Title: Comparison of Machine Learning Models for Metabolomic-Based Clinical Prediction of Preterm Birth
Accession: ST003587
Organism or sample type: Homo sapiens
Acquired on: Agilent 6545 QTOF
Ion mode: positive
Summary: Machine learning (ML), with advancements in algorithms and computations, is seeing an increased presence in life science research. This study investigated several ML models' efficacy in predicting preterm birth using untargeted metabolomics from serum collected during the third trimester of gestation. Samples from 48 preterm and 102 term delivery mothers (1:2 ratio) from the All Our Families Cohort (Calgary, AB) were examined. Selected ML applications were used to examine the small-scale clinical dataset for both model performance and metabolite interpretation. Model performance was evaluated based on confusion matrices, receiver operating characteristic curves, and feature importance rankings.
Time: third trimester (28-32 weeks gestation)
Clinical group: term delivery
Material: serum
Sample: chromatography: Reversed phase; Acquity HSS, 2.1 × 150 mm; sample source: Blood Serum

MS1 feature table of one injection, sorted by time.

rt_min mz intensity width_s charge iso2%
9.63 485.309 5.1e2 6 - -
9.63 271.137 4.6e2 6 - -
9.64 363.177 7.6e2 4 - -
9.64 367.208 5.9e2 3 - -
9.64 500.273 2.1e3 3 1 -
9.64 855.562 7.1e2 11 1 -
9.64 448.289 5.8e2 3 - -
9.64 548.275 4.8e2 3 - -
9.65 291.231 2.4e3 4 1 -
9.65 235.168 6.4e2 4 - -
9.66 439.276 3.3e3 12 1 -
9.66 179.106 1.5e3 4 - -
9.66 258.623 1.4e3 4 - -
9.66 600.376 1.0e3 12 2 -
9.66 123.043 7.4e2 3 - -
9.67 524.273 1.0e3 4 - -
9.67 605.385 8.8e2 7 - -
9.67 439.778 1.5e3 10 - -
9.67 157.083 7.0e2 122 - -
9.68 572.435 1.0e3 9 - -
9.68 270.623 6.8e2 4 - -
9.68 437.300 6.1e2 11 - -
9.68 347.218 9.7e2 5 - -
9.68 575.885 5.9e2 13 - -
9.68 331.224 4.6e2 5 - -
9.69 371.218 5.2e2 4 - -
9.70 140.068 1.8e3 8 - -
9.70 578.363 1.2e3 14 - -
9.71 627.297 1.4e3 5 - -
9.71 303.646 5.9e2 3 - -
9.71 590.320 2.6e3 3 1 -
9.71 200.201 1.3e3 4 - -
9.71 604.291 1.3e3 6 1 -
9.71 289.631 8.6e2 6 2 -
9.71 600.278 7.4e2 5 - -
9.71 619.256 5.3e2 5 - -
9.72 288.633 2.5e3 5 2 -
9.72 610.308 2.4e3 4 1 -
9.72 287.131 1.5e3 5 1 -
9.72 287.633 1.5e3 5 2 -
9.72 271.658 6.0e2 5 - -
9.72 558.293 1.2e3 3 1 -
9.72 801.986 1.2e3 3 2 -
9.72 548.298 6.1e2 4 2 -
9.72 798.978 4.5e2 2 2 -
9.73 546.795 5.9e2 4 2 -
9.73 813.986 5.4e2 3 2 -
9.73 281.643 4.5e2 4 - -
9.73 550.303 6.3e2 3 - -
9.74 551.311 1.4e3 4 2 -
9.74 578.864 7.6e2 14 - -
9.74 299.218 5.4e2 5 - -
9.74 811.537 1.5e3 10 1 -
9.74 972.574 6.7e2 3 - -
9.74 634.307 4.5e2 3 - -
9.75 299.632 4.6e2 3 - -
9.76 300.633 6.5e2 5 - -
9.76 628.297 5.1e2 6 - -
9.77 414.786 8.7e2 14 2 -
9.77 417.765 1.3e3 14 2 -
9.77 233.192 5.5e2 5 - -
9.78 236.221 7.6e2 4 - -
9.78 556.349 2.1e3 10 - -
9.78 219.195 1.4e3 4 - -
9.78 255.175 6.4e2 4 - -
9.79 326.377 1.0e3 4 - -
9.79 528.409 8.0e2 8 - -
9.79 339.192 7.8e2 4 - -
9.79 417.263 3.2e3 14 - -
9.79 273.110 2.0e3 4 1 -
9.79 307.166 9.5e2 3 - -
9.79 327.213 6.5e2 3 - -
9.79 325.176 5.1e2 4 - -
9.80 411.271 1.9e3 3 1 -
9.80 556.851 1.1e3 11 - -
9.80 553.872 7.8e2 12 2 -
9.80 454.291 7.6e2 4 - -
9.80 250.178 5.0e2 12 - -
9.81 347.161 9.3e2 6 - -
9.81 291.192 8.5e2 6 - -
9.82 768.514 8.0e2 12 - -
9.83 352.199 5.1e2 3 - -
9.83 534.337 2.6e3 12 - -
9.83 279.195 1.2e3 4 - -
9.83 347.181 4.8e2 10 - -
9.84 395.250 2.9e3 10 2 -
9.84 767.511 2.2e3 11 - -
9.84 391.164 8.7e2 4 - -
9.84 437.192 5.9e2 12 - -
9.84 202.591 4.6e2 4 - -
9.85 295.189 4.7e2 4 - -
9.85 263.198 7.2e2 5 - -
9.87 737.500 2.1e3 8 1 -
9.87 534.838 1.4e3 12 2 -
9.87 531.859 1.2e3 12 2 -
9.87 762.555 5.3e2 12 - -
9.87 392.772 4.9e2 10 - -
9.90 512.323 3.2e3 14 - -
9.90 339.213 1.4e3 4 - -
9.90 343.223 5.6e2 20 - -
